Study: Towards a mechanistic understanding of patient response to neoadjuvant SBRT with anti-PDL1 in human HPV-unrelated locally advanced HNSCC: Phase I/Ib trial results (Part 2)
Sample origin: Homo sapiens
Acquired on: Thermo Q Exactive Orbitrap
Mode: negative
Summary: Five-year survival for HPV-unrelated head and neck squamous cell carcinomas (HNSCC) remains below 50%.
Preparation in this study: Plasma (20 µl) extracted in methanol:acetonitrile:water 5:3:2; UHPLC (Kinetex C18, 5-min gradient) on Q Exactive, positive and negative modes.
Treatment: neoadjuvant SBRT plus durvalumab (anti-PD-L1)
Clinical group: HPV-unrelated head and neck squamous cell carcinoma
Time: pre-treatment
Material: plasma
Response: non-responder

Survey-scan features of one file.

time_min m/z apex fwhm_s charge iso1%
3.78 196.901 5.7e5 2 - -
3.78 130.040 3.3e5 2 - -
3.78 134.035 3.0e5 2 - -
3.78 118.040 2.7e5 2 - -
3.78 105.044 2.5e5 28 - -
3.78 118.924 2.1e5 4 - -
3.79 122.968 4.5e5 3 - -
3.79 242.176 2.2e5 2 1 13
3.80 155.001 5.4e5 22 - -
3.80 96.959 7.9e5 4 - -
3.80 255.233 3.0e5 15 - -
3.82 96.975 3.3e5 4 - -
3.84 198.896 3.5e5 4 - -
3.84 98.970 3.5e5 7 - -
3.87 103.002 3.4e5 11 1 3
3.87 88.987 3.0e5 11 - -
3.91 239.077 3.5e5 15 - -
3.92 191.019 2.1e6 11 1 7
3.92 94.979 1.7e6 26 - -
3.92 65.013 1.3e6 22 1 5
3.92 96.968 1.0e6 14 - -
3.92 135.893 6.5e5 12 1 5
3.93 216.853 2.0e5 10 - -
3.96 134.893 6.0e6 12 - -
3.96 136.890 2.1e6 12 - -
3.96 160.891 3.2e5 25 - -
3.96 156.894 3.0e5 25 - -
3.96 132.899 2.7e5 12 - -
3.96 137.890 2.1e5 12 - -
3.96 164.894 2.0e5 25 - -
3.99 194.905 1.2e6 15 - -
4.00 162.892 4.7e5 25 - -
4.00 159.893 3.1e5 25 - -
4.02 145.051 2.5e5 17 - -
4.03 92.024 7.3e5 25 1 4
4.08 91.029 1.2e6 25 - -
4.08 82.028 8.1e5 29 - -
4.10 141.016 9.3e5 12 - -
4.10 127.000 9.0e5 11 - -
4.10 84.989 2.5e5 12 - -
4.12 112.984 9.0e5 12 - -
4.12 136.050 2.4e5 22 - -
4.12 110.035 2.3e5 18 - -
4.12 148.050 2.0e5 16 1 7
4.19 172.957 2.7e5 45 - -
4.20 109.039 8.5e5 18 - -
4.20 107.024 2.0e5 18 1 6
